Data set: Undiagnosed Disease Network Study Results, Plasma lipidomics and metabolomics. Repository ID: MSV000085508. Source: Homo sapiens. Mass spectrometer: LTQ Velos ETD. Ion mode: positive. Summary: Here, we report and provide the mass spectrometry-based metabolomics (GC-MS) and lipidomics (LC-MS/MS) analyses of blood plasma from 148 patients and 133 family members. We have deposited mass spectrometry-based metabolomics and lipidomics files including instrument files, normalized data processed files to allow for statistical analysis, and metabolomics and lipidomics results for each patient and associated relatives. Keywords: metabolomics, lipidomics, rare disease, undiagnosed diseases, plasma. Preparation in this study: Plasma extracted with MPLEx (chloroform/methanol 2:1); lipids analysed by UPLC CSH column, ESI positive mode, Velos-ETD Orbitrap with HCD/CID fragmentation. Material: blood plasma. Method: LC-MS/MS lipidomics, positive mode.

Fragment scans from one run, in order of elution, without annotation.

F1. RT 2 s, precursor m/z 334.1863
ions = [(97.1005, 31), (99.1328, 19), (109.1265, 15), (149.1113, 17), (169.1452, 17), (171.1274, 26), (215.0298, 18), (299.2364, 16), (316.1415, 44), (317.2009, 100)]

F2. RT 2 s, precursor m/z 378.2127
ions = [(97.1047, 38), (99.0286, 63), (113.1377, 32), (115.0999, 34), (141.1218, 26), (157.1501, 59), (248.1783, 37), (343.2557, 31), (360.1983, 69), (361.2069, 100)]

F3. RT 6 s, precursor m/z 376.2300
ions = [(97.0991, 9), (99.0599, 33), (113.1356, 10), (141.0887, 7), (157.0461, 54), (169.1278, 8), (299.1500, 7), (341.1723, 47), (358.3877, 18), (359.2068, 100)]

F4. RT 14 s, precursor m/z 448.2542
ions = [(97.0394, 12), (99.0488, 12), (115.0159, 18), (157.0552, 12), (169.0580, 22), (318.1963, 27), (371.1826, 12), (413.2815, 33), (430.4441, 28), (431.3037, 100)]

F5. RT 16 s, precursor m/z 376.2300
ions = [(97.0459, 14), (99.0307, 32), (113.0242, 10), (123.1005, 8), (157.0087, 47), (169.0705, 9), (299.0991, 8), (341.1110, 41), (358.3629, 19), (359.1731, 100)]

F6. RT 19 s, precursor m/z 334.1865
ions = [(97.1234, 26), (99.0384, 17), (101.0877, 21), (113.0368, 19), (115.1023, 23), (157.0998, 17), (169.0411, 24), (171.1445, 21), (316.3173, 41), (317.1464, 100)]

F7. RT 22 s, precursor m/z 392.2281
ions = [(97.0711, 15), (99.0489, 22), (113.0887, 23), (115.0988, 13), (157.0643, 29), (329.2006, 14), (332.3152, 11), (357.1997, 35), (374.2332, 51), (375.1442, 100)]

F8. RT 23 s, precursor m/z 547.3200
ions = [(417.1969, 49), (427.1782, 18), (449.0649, 23), (459.3005, 19), (487.1943, 31), (503.4380, 22), (512.3365, 39), (528.6952, 26), (529.4174, 100), (530.3574, 68)]

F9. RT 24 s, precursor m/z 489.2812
ions = [(359.1841, 16), (391.3558, 14), (401.1505, 14), (429.2431, 20), (431.1694, 14), (453.1832, 10), (454.3579, 17), (471.2548, 77), (472.3501, 81), (480.8431, 100)]

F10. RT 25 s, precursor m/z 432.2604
ions = [(319.2522, 5), (321.0594, 5), (345.0116, 7), (373.1380, 12), (375.1969, 5), (387.3392, 8), (389.2263, 5), (398.2455, 11), (415.2144, 51), (416.2319, 100)]

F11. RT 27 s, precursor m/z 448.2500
ions = [(97.1278, 12), (99.0279, 12), (115.0981, 13), (157.0410, 15), (169.1280, 26), (318.1705, 29), (371.1781, 17), (413.1040, 35), (430.3655, 27), (431.1727, 100)]

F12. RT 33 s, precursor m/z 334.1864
ions = [(97.0790, 30), (109.0982, 14), (113.0917, 14), (115.1324, 18), (157.1295, 18), (169.2075, 18), (171.0990, 21), (299.2269, 17), (316.2573, 37), (317.1660, 100)]

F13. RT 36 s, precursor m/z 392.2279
ions = [(97.0465, 14), (99.1018, 21), (113.0978, 25), (115.0620, 12), (123.1088, 15), (157.1299, 26), (329.2533, 10), (357.2236, 42), (374.3199, 47), (375.1887, 100)]

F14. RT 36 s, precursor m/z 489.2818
ions = [(359.1779, 12), (369.2115, 8), (401.2781, 10), (429.2269, 11), (445.2497, 11), (453.3574, 10), (454.2784, 15), (471.2340, 70), (472.2721, 66), (480.8335, 100)]

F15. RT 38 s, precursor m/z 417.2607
ions = [(99.0495, 9), (123.1596, 5), (139.1013, 5), (157.0208, 7), (341.2021, 12), (355.2131, 5), (373.2440, 8), (383.1286, 24), (400.3622, 19), (401.2037, 100)]

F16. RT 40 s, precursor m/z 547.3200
ions = [(417.2668, 36), (449.1284, 15), (459.3042, 23), (487.3520, 23), (489.2937, 21), (503.0226, 29), (512.3169, 41), (528.7645, 34), (529.4423, 100), (530.2579, 63)]

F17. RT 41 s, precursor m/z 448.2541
ions = [(97.1127, 12), (99.0351, 13), (109.0750, 11), (157.0276, 12), (169.1279, 21), (318.2085, 26), (371.1632, 14), (413.1400, 31), (430.1628, 31), (431.2164, 100)]

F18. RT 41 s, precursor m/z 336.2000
ions = [(97.0647, 56), (99.0434, 48), (101.0592, 52), (111.0799, 52), (113.0599, 67), (115.0752, 50), (123.0804, 92), (138.0929, 49), (164.1062, 65), (318.2087, 100)]

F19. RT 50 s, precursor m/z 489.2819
ions = [(359.1239, 24), (369.1770, 10), (401.2664, 16), (415.2801, 16), (429.2305, 16), (453.2655, 13), (454.2515, 20), (471.2212, 65), (472.2154, 77), (480.7336, 100)]

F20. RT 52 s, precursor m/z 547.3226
ions = [(417.2443, 33), (449.1992, 16), (487.1871, 19), (489.3398, 13), (512.3628, 28), (528.6734, 13), (529.4433, 71), (530.3061, 42), (538.7175, 14), (547.3278, 100)]

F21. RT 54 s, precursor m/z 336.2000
ions = [(97.0647, 11), (99.0790, 10), (115.1207, 12), (123.0795, 9), (276.3145, 17), (278.1712, 17), (300.3197, 9), (301.2204, 9), (318.2729, 100), (319.1828, 44)]

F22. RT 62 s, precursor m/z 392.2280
ions = [(97.1054, 14), (113.1414, 23), (115.1305, 10), (157.1203, 30), (169.1839, 10), (329.2898, 14), (357.1149, 49), (373.6952, 12), (374.3885, 56), (375.2137, 100)]

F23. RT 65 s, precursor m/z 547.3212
ions = [(357.2851, 20), (417.2516, 56), (448.9915, 21), (459.3574, 19), (487.3694, 25), (503.0692, 17), (512.3611, 32), (528.7480, 39), (529.4783, 100), (530.4240, 77)]

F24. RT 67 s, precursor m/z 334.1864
ions = [(97.0432, 22), (99.1112, 14), (101.1303, 14), (149.0948, 14), (167.0955, 13), (169.1339, 17), (170.9882, 24), (215.1358, 13), (316.2500, 29), (317.1411, 100)]

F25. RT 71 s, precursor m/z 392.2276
ions = [(99.1104, 26), (113.0867, 22), (115.1350, 10), (123.1335, 11), (157.0661, 23), (329.1372, 11), (332.2746, 10), (357.2888, 31), (374.3292, 51), (375.2064, 100)]

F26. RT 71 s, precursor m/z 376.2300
ions = [(97.1084, 7), (99.0309, 33), (113.1089, 10), (115.1527, 7), (157.0602, 48), (169.0735, 10), (299.1712, 8), (341.1420, 40), (358.1248, 17), (359.1661, 100)]

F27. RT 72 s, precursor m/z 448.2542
ions = [(97.0603, 11), (99.0044, 13), (123.0975, 11), (157.0313, 16), (169.0840, 22), (318.1856, 31), (371.0911, 14), (413.2305, 29), (430.4367, 32), (431.2237, 100)]

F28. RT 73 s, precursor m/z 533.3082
ions = [(403.2363, 24), (445.2290, 13), (473.1955, 24), (475.3502, 19), (498.2127, 22), (514.6840, 11), (515.3533, 59), (516.2723, 50), (521.9704, 21), (524.9135, 100)]

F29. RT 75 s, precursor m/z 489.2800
ions = [(359.1216, 17), (391.0988, 10), (428.9917, 12), (431.2334, 11), (454.2211, 16), (470.4350, 12), (471.2614, 69), (472.2187, 62), (480.7693, 74), (489.2762, 100)]

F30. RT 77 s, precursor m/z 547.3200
ions = [(341.2260, 12), (417.2258, 50), (449.1299, 14), (459.3078, 20), (487.2609, 32), (489.2807, 17), (512.3104, 25), (528.7071, 19), (529.4574, 100), (530.3388, 69)]

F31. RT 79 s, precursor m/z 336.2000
ions = [(97.1247, 15), (101.0509, 10), (123.1235, 16), (222.2595, 10), (258.2606, 8), (276.2964, 12), (290.2663, 14), (301.1806, 26), (318.2615, 100), (319.2403, 44)]

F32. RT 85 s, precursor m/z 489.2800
ions = [(359.2733, 17), (412.1603, 12), (415.2981, 13), (429.3224, 22), (431.2670, 17), (453.3954, 10), (454.3256, 18), (471.1658, 67), (472.3027, 74), (480.8224, 100)]

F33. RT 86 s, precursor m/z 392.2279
ions = [(99.0748, 24), (113.0750, 33), (157.0473, 20), (262.2091, 11), (329.2801, 11), (332.2663, 13), (357.2005, 42), (374.2294, 58), (375.1868, 100), (384.1524, 12)]

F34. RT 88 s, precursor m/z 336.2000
ions = [(97.0650, 89), (99.0444, 80), (111.0813, 67), (115.0754, 100), (140.1051, 63), (164.1074, 84), (186.8879, 59), (218.1527, 62), (276.1335, 72), (318.2064, 99)]

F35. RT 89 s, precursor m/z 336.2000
ions = [(97.0437, 7), (101.0881, 8), (113.1522, 7), (115.1075, 9), (278.1398, 8), (285.1304, 5), (300.2329, 6), (318.2051, 72), (319.0923, 29), (336.1973, 100)]

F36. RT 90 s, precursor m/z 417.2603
ions = [(97.0870, 6), (99.0427, 13), (113.0717, 6), (157.1461, 9), (341.0977, 13), (358.2520, 6), (383.1709, 26), (400.4684, 24), (401.2289, 100), (417.2645, 25)]

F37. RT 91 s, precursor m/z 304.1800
ions = [(97.1009, 4), (99.0437, 5), (113.0670, 6), (159.1177, 3), (169.0617, 6), (215.1233, 9), (241.1987, 3), (269.2239, 10), (286.3198, 18), (287.2088, 100)]

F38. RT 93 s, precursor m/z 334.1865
ions = [(99.0746, 18), (101.0810, 21), (113.0495, 20), (149.1201, 13), (157.1211, 14), (167.1003, 14), (169.1963, 28), (171.1407, 22), (316.2598, 38), (317.1483, 100)]

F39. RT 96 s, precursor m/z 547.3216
ions = [(343.1957, 14), (417.2362, 44), (459.3000, 14), (487.2104, 29), (489.3426, 23), (503.3275, 18), (512.3320, 38), (528.7485, 30), (529.4453, 100), (530.2970, 67)]

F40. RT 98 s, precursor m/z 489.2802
ions = [(359.2494, 18), (391.1405, 12), (401.2075, 16), (429.1801, 15), (445.2157, 10), (454.3200, 21), (470.5086, 10), (471.3313, 64), (472.3059, 73), (480.8030, 100)]

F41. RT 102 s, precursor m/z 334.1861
ions = [(97.1174, 26), (101.1223, 31), (113.1365, 14), (115.1485, 18), (149.0682, 15), (157.1576, 22), (169.1309, 25), (171.1896, 30), (316.1662, 44), (317.1477, 100)]

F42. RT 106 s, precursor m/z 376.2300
ions = [(99.0369, 35), (113.0515, 8), (123.0750, 6), (157.0531, 53), (169.1776, 8), (299.1433, 6), (316.1389, 6), (341.0754, 46), (357.6883, 8), (359.1939, 100)]

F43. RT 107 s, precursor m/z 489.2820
ions = [(359.1887, 22), (391.1662, 17), (429.2169, 20), (431.3875, 24), (445.3498, 25), (453.3149, 16), (454.2891, 24), (471.3243, 100), (472.2491, 98), (480.7980, 98)]

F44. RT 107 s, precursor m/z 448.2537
ions = [(97.0380, 15), (99.0339, 17), (109.0336, 13), (115.0686, 14), (169.0498, 27), (318.2941, 31), (371.2683, 14), (413.1975, 42), (430.3708, 28), (431.2498, 100)]

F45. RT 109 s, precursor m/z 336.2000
ions = [(97.0887, 8), (123.0772, 10), (131.1171, 9), (206.1032, 9), (276.1156, 15), (290.2356, 11), (291.2097, 10), (301.2162, 19), (318.3053, 100), (319.1377, 48)]

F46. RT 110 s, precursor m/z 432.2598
ions = [(99.0890, 3), (113.1019, 4), (123.0906, 3), (157.0838, 3), (302.3010, 4), (355.2221, 3), (381.2541, 4), (387.3073, 3), (397.2744, 10), (415.2243, 100)]

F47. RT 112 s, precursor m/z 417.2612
ions = [(97.1348, 5), (99.1117, 11), (113.0177, 6), (123.0277, 7), (157.1105, 8), (341.2132, 14), (358.3181, 7), (383.2440, 21), (400.1729, 20), (401.1711, 100)]

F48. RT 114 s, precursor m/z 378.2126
ions = [(97.0419, 42), (99.0717, 66), (101.0657, 33), (111.1433, 30), (115.1389, 47), (157.0440, 57), (248.1664, 51), (343.2415, 31), (360.2082, 87), (361.2622, 100)]

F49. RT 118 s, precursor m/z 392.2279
ions = [(99.0701, 22), (111.0750, 12), (113.0853, 21), (123.0767, 9), (157.1314, 21), (329.2938, 9), (332.2281, 11), (357.2332, 37), (374.3046, 58), (375.2064, 100)]

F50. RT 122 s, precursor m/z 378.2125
ions = [(97.0846, 34), (99.0985, 64), (100.9779, 31), (113.0214, 42), (115.0162, 48), (157.0187, 57), (248.2116, 41), (343.1806, 33), (360.2101, 79), (361.1064, 100)]

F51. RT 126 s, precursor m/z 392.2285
ions = [(99.0576, 25), (113.0392, 19), (115.0217, 10), (157.0689, 21), (262.1790, 10), (332.1753, 10), (341.1411, 11), (357.2781, 31), (374.3239, 49), (375.2061, 100)]

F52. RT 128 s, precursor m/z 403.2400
ions = [(283.2489, 31), (304.9446, 11), (329.1683, 26), (342.9805, 28), (345.2438, 13), (361.2312, 11), (367.2776, 14), (368.2520, 10), (385.2140, 100), (386.2886, 74)]

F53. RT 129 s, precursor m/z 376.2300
ions = [(97.0906, 12), (99.0475, 35), (113.1089, 8), (157.0483, 48), (169.0710, 10), (244.1291, 7), (288.0717, 9), (341.2014, 31), (358.4291, 22), (359.2057, 100)]

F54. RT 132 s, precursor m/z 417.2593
ions = [(297.2216, 9), (319.0891, 11), (320.0651, 8), (329.3290, 15), (357.2375, 13), (371.2375, 21), (381.3102, 13), (382.1254, 20), (399.2612, 100), (400.2036, 98)]

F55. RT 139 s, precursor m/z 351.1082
ions = [(109.1016, 47), (113.0597, 44), (119.0875, 55), (123.0804, 100), (137.0964, 45), (237.1101, 63), (263.1246, 46), (291.1561, 45), (293.1328, 51), (333.2365, 59)]

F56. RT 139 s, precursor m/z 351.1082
ions = [(123.1180, 10), (171.1686, 7), (273.2299, 7), (289.3176, 9), (291.2900, 12), (293.0585, 18), (305.2591, 16), (315.2657, 12), (333.1975, 100), (334.1213, 7)]

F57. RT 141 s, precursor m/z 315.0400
ions = [(118.9869, 2), (219.0396, 4), (255.1131, 5), (269.1288, 2), (283.0111, 11), (287.1392, 4), (297.1236, 3), (299.1029, 2), (300.1110, 6), (315.0372, 100)]

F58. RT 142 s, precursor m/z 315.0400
ions = [(255.1757, 21), (269.2514, 14), (273.1612, 4), (279.2191, 6), (283.0410, 46), (287.1632, 56), (296.2705, 7), (297.1483, 100), (298.0708, 10), (300.1846, 11)]

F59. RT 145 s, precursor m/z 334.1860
ions = [(97.0984, 21), (113.0774, 21), (115.1339, 21), (149.1271, 17), (157.0887, 25), (169.0865, 24), (171.0947, 27), (299.2334, 15), (316.2017, 51), (317.2493, 100)]

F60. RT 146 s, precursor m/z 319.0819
ions = [(151.1822, 7), (157.1540, 10), (259.2428, 7), (261.1872, 10), (273.2389, 9), (277.1201, 10), (283.2929, 8), (300.2778, 10), (301.2673, 69), (302.1563, 100)]

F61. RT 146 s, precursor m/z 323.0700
ions = [(97.0048, 20), (101.0596, 5), (127.0155, 100), (149.0363, 7), (167.0470, 11), (179.0468, 7), (197.0576, 63), (227.0682, 52), (245.0786, 45), (273.0292, 16)]

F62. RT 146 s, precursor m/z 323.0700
ions = [(197.0743, 21), (227.0657, 28), (245.0728, 100), (263.1388, 3), (265.1592, 3), (273.0478, 18), (277.2215, 3), (287.1821, 3), (291.0579, 75), (305.1113, 56)]

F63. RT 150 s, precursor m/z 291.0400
ions = [(126.9917, 6), (165.0188, 14), (195.0787, 2), (212.9868, 62), (227.1114, 3), (233.1990, 2), (255.2163, 3), (258.9829, 100), (273.0751, 31), (274.1472, 11)]

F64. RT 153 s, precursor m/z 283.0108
ions = [(89.1065, 50), (123.1289, 21), (133.0648, 100), (177.1391, 96), (195.0776, 35), (209.1523, 23), (223.0345, 33), (225.1520, 19), (237.2221, 15), (265.1811, 93)]

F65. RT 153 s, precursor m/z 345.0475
ions = [(104.9923, 16), (127.0156, 3), (148.9976, 5), (219.0397, 5), (227.0684, 4), (249.0503, 7), (262.9818, 11), (267.0612, 2), (313.0219, 12), (345.0479, 100)]

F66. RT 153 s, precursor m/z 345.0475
ions = [(181.1034, 3), (213.0798, 6), (255.1957, 3), (262.9981, 100), (285.2896, 6), (299.2294, 4), (301.1500, 4), (313.0517, 47), (327.2578, 14), (328.2717, 21)]

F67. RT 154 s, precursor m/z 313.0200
ions = [(181.1145, 65), (183.0928, 37), (195.1083, 30), (225.2390, 27), (231.1537, 24), (239.1696, 26), (253.1817, 34), (255.1674, 44), (267.2058, 41), (295.2606, 100)]

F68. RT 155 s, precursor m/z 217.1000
ions = [(121.1061, 17), (157.1050, 33), (158.1114, 23), (159.1950, 36), (161.1323, 17), (171.1808, 16), (173.1221, 100), (175.1398, 66), (175.9873, 31), (199.2030, 83)]

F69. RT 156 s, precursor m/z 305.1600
ions = [(191.1023, 15), (227.1160, 32), (245.1353, 31), (247.1587, 13), (259.1780, 21), (261.2811, 15), (269.2299, 13), (273.0029, 44), (287.2201, 100), (288.1958, 15)]

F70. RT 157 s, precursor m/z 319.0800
ions = [(191.1201, 16), (205.1571, 28), (231.0941, 21), (237.0226, 20), (259.0833, 50), (261.1926, 19), (273.1703, 16), (287.1229, 26), (301.1759, 100), (302.1544, 54)]

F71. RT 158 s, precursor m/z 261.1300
ions = [(117.1154, 2), (147.0616, 4), (161.0228, 3), (164.9766, 2), (179.1064, 4), (183.0962, 91), (201.0699, 4), (203.1575, 5), (229.0189, 100), (243.1548, 14)]

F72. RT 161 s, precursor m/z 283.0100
ions = [(104.9923, 1), (123.0416, 1), (133.0862, 1), (195.0996, 1), (209.0788, 3), (225.0738, 1), (283.0113, 100)]

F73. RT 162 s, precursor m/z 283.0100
ions = [(123.1595, 23), (133.0473, 45), (177.1261, 56), (195.1028, 35), (209.1136, 65), (223.1078, 37), (225.0480, 28), (237.2169, 19), (239.0656, 15), (265.1735, 100)]

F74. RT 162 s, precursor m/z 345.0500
ions = [(104.9923, 30), (148.9975, 3), (180.9786, 3), (219.0395, 3), (249.0500, 3), (262.8983, 3), (262.9818, 45), (263.1225, 3), (313.0219, 8), (345.0480, 100)]

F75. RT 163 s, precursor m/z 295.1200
ions = [(123.0042, 47), (137.0473, 26), (181.0840, 39), (191.0816, 24), (195.0791, 24), (207.0876, 35), (235.1393, 38), (237.0956, 55), (249.1503, 19), (277.1447, 100)]

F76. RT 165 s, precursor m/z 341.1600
ions = [(181.1244, 32), (183.0310, 38), (193.1450, 17), (209.0958, 100), (211.1690, 17), (253.1430, 32), (259.1767, 20), (267.1516, 19), (281.1196, 18), (323.1858, 43)]

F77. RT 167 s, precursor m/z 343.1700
ions = [(181.0661, 20), (183.0475, 21), (197.0540, 23), (211.0389, 28), (243.0641, 35), (255.1160, 100), (261.0365, 29), (269.1007, 20), (283.1075, 18), (325.1105, 41)]

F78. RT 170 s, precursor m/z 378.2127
ions = [(101.1131, 26), (113.1033, 21), (115.0681, 36), (141.0161, 21), (157.1313, 46), (248.2485, 24), (318.2811, 28), (343.2752, 34), (360.2389, 76), (361.2690, 100)]

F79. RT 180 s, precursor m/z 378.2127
ions = [(97.0726, 48), (99.0531, 54), (113.1023, 37), (115.0742, 35), (123.0620, 29), (157.1361, 60), (318.1924, 34), (343.2768, 38), (360.1649, 79), (361.1994, 100)]

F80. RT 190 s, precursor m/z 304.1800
ions = [(99.1315, 5), (101.1347, 4), (113.1243, 6), (169.0808, 7), (215.1736, 5), (241.2474, 4), (244.1766, 6), (269.2190, 15), (286.3283, 29), (287.1429, 100)]

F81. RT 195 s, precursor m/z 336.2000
ions = [(97.1205, 8), (99.0485, 6), (115.1399, 6), (123.0475, 5), (277.2322, 18), (278.1103, 5), (301.1486, 7), (318.2308, 54), (319.1637, 32), (336.1974, 100)]

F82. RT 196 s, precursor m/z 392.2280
ions = [(97.0401, 14), (99.0269, 25), (113.0055, 30), (115.1053, 13), (157.0017, 19), (171.1323, 11), (262.1354, 11), (357.2003, 36), (374.2355, 51), (375.1719, 100)]

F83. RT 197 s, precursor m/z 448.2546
ions = [(97.0436, 12), (99.1017, 14), (109.0587, 11), (115.0456, 15), (169.0585, 26), (318.1720, 33), (371.2214, 13), (413.0885, 40), (430.4477, 37), (431.2174, 100)]

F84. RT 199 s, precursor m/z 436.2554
ions = [(97.1035, 25), (99.0313, 51), (113.0449, 36), (123.1402, 24), (157.1550, 44), (376.1887, 22), (401.2021, 33), (418.2646, 87), (419.2178, 88), (436.2585, 100)]

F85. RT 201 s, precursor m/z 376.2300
ions = [(97.0300, 6), (99.0395, 16), (113.1239, 4), (157.0474, 22), (173.0733, 9), (191.1896, 16), (209.0794, 100), (341.2462, 27), (358.3603, 11), (359.1649, 45)]

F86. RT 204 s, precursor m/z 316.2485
ions = [(85.0562, 18), (155.1604, 7), (257.1909, 82), (298.3241, 1), (299.1622, 4), (316.2530, 100)]

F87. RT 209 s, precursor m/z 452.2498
ions = [(97.0645, 41), (99.0442, 47), (165.0326, 24), (331.1289, 26), (332.1341, 100), (378.0973, 59), (388.1964, 92), (395.1005, 27), (396.1068, 98), (434.1566, 84)]

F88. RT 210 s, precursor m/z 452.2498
ions = [(97.0463, 20), (99.0604, 32), (111.1350, 15), (113.0577, 35), (157.1510, 15), (388.2302, 31), (396.1700, 36), (433.3866, 28), (434.3515, 100), (435.3021, 57)]

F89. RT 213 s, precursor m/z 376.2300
ions = [(97.0781, 10), (99.0615, 35), (111.0456, 7), (113.1417, 8), (157.0677, 56), (169.1468, 7), (299.1942, 7), (341.1918, 34), (358.4153, 27), (359.2148, 100)]

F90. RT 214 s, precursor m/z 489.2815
ions = [(359.1903, 22), (429.0713, 19), (431.2349, 17), (443.3870, 17), (445.2731, 18), (453.3692, 13), (454.3129, 20), (471.3121, 100), (472.3020, 66), (480.7947, 83)]

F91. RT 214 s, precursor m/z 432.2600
ions = [(99.0525, 4), (113.1119, 5), (123.0627, 4), (302.0977, 5), (355.2486, 4), (381.1740, 6), (387.1734, 28), (397.1346, 14), (414.3891, 10), (415.2551, 100)]

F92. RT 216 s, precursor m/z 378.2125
ions = [(97.0240, 51), (98.9816, 76), (101.0611, 38), (113.0400, 41), (115.0513, 47), (123.1575, 31), (157.1024, 40), (248.1738, 36), (360.2773, 100), (361.1402, 92)]

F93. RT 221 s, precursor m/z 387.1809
ions = [(105.0742, 100), (119.0286, 6), (127.0340, 17), (144.9822, 5), (255.0985, 6), (263.0589, 13), (265.2047, 10), (281.1290, 46), (369.2594, 17), (370.2305, 6)]

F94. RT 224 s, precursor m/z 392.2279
ions = [(97.0288, 22), (99.1389, 28), (113.0849, 28), (115.0266, 18), (157.0825, 27), (332.2632, 16), (341.3166, 16), (357.1712, 44), (374.2655, 61), (375.1692, 100)]

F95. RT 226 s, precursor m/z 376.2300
ions = [(99.0258, 36), (111.0973, 8), (113.1190, 8), (115.1271, 7), (123.1067, 7), (157.0468, 53), (169.0396, 7), (341.1663, 38), (358.3806, 29), (359.1533, 100)]

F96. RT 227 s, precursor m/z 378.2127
ions = [(99.0513, 76), (113.1058, 40), (115.0923, 49), (123.0365, 28), (141.1166, 29), (157.0706, 55), (248.1742, 44), (343.3102, 32), (360.1861, 100), (361.1887, 100)]

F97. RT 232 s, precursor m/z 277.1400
ions = [(149.0236, 100), (161.0599, 3), (165.1277, 3), (175.0756, 12), (203.0706, 12), (221.0814, 5), (259.1693, 1), (259.2059, 1), (277.1428, 15)]

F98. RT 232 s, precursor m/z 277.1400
ions = [(57.0055, 4), (149.0603, 90), (165.1282, 9), (203.0848, 100), (205.0614, 43), (219.1551, 3), (221.0848, 12), (231.1854, 4), (259.1922, 19), (260.1094, 4)]

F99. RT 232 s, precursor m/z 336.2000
ions = [(97.0648, 63), (99.0442, 41), (101.0600, 32), (115.0753, 40), (123.0813, 48), (162.1286, 35), (248.2097, 51), (276.1279, 38), (318.2064, 100), (323.3154, 38)]

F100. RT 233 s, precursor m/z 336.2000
ions = [(97.0923, 15), (115.0730, 15), (123.1290, 11), (222.1993, 12), (248.1460, 12), (276.1036, 16), (278.2393, 10), (301.1887, 14), (318.2280, 100), (319.2271, 51)]

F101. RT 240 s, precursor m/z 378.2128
ions = [(97.0983, 48), (99.1040, 69), (101.0673, 33), (113.0975, 48), (123.0793, 41), (157.1785, 44), (248.1608, 37), (343.2141, 31), (360.3233, 100), (361.2477, 98)]

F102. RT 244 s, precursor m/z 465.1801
ions = [(331.1497, 4), (369.2911, 1), (377.1348, 3), (387.2087, 64), (405.3904, 2), (409.1335, 69), (433.1619, 100), (447.2951, 5)]

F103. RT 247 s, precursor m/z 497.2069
ions = [(197.0416, 12), (301.1169, 2), (401.2027, 44), (409.0984, 3), (419.1862, 100), (440.1265, 3), (441.1513, 6), (447.1478, 22), (465.1267, 58), (479.1681, 31)]

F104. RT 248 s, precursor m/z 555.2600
ions = [(311.2014, 5), (425.1908, 10), (465.3734, 8), (467.3903, 4), (481.3251, 5), (495.2143, 6), (497.1669, 100), (537.3530, 17), (538.3514, 5), (546.7833, 11)]

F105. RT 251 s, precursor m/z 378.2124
ions = [(97.0710, 45), (99.0642, 51), (101.1361, 45), (115.0726, 55), (123.0653, 62), (157.1495, 47), (248.1736, 56), (360.1587, 100), (361.2320, 70), (378.2124, 82)]

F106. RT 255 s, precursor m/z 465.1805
ions = [(331.1358, 4), (369.2455, 1), (377.1075, 3), (387.1819, 62), (409.0743, 78), (433.1241, 100), (447.1787, 3)]

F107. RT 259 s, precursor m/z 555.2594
ions = [(309.1813, 3), (311.2052, 3), (365.2043, 3), (425.1845, 6), (465.2655, 4), (495.3997, 4), (497.1588, 100), (537.1981, 10), (538.2169, 4), (546.7422, 9)]

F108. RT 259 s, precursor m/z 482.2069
ions = [(294.2352, 3), (309.1271, 3), (421.2533, 4), (422.2508, 5), (423.1862, 4), (424.3278, 4), (446.3633, 3), (463.3273, 9), (464.4733, 26), (465.2119, 100)]

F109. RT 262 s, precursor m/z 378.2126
ions = [(97.1274, 48), (99.0587, 71), (113.1061, 35), (115.0233, 58), (123.1248, 24), (157.1336, 49), (248.1536, 30), (322.0310, 33), (360.1037, 94), (361.1748, 100)]

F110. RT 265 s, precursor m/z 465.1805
ions = [(331.1774, 4), (377.2063, 3), (387.2412, 63), (409.1280, 75), (433.2113, 100), (447.2997, 1)]

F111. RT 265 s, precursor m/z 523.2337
ions = [(267.1720, 3), (277.1347, 7), (337.1422, 4), (364.9326, 3), (393.2648, 5), (463.1822, 9), (465.1409, 100), (487.2922, 4), (505.3560, 25), (506.3766, 4)]

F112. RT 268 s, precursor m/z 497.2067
ions = [(197.0571, 13), (301.1507, 3), (401.2353, 45), (419.2238, 100), (440.1774, 12), (441.1531, 9), (447.1633, 22), (465.1997, 61), (479.1981, 28), (497.2056, 4)]

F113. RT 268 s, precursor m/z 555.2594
ions = [(311.2336, 3), (425.3770, 7), (465.3519, 5), (467.2995, 4), (495.1248, 6), (496.3121, 6), (497.2302, 100), (537.2731, 12), (538.2964, 4), (547.0906, 8)]

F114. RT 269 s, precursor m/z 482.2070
ions = [(351.3477, 1), (421.3088, 2), (422.3335, 2), (423.3924, 2), (446.4773, 1), (447.4968, 2), (463.3428, 4), (464.6705, 20), (465.2945, 100), (473.7510, 2)]

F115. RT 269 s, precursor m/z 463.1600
ions = [(147.1172, 1), (177.0314, 1), (275.0086, 14), (351.0402, 21), (407.1026, 100), (463.1648, 28)]

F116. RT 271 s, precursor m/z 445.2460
ions = [(253.1578, 11), (357.0732, 12), (385.1952, 20), (387.1602, 23), (409.3554, 27), (410.3714, 15), (427.3265, 100), (428.2979, 43), (429.0981, 33), (436.8441, 45)]

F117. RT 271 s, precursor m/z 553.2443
ions = [(267.1800, 3), (307.1697, 3), (423.1826, 6), (465.2729, 12), (466.2634, 6), (493.2587, 8), (494.5323, 5), (495.2054, 100), (534.5708, 4), (535.4319, 13)]

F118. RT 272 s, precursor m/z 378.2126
ions = [(97.1100, 48), (99.0615, 61), (113.0804, 43), (115.0361, 37), (123.0880, 34), (141.0990, 34), (157.0900, 47), (322.1235, 34), (360.2428, 100), (361.1632, 98)]
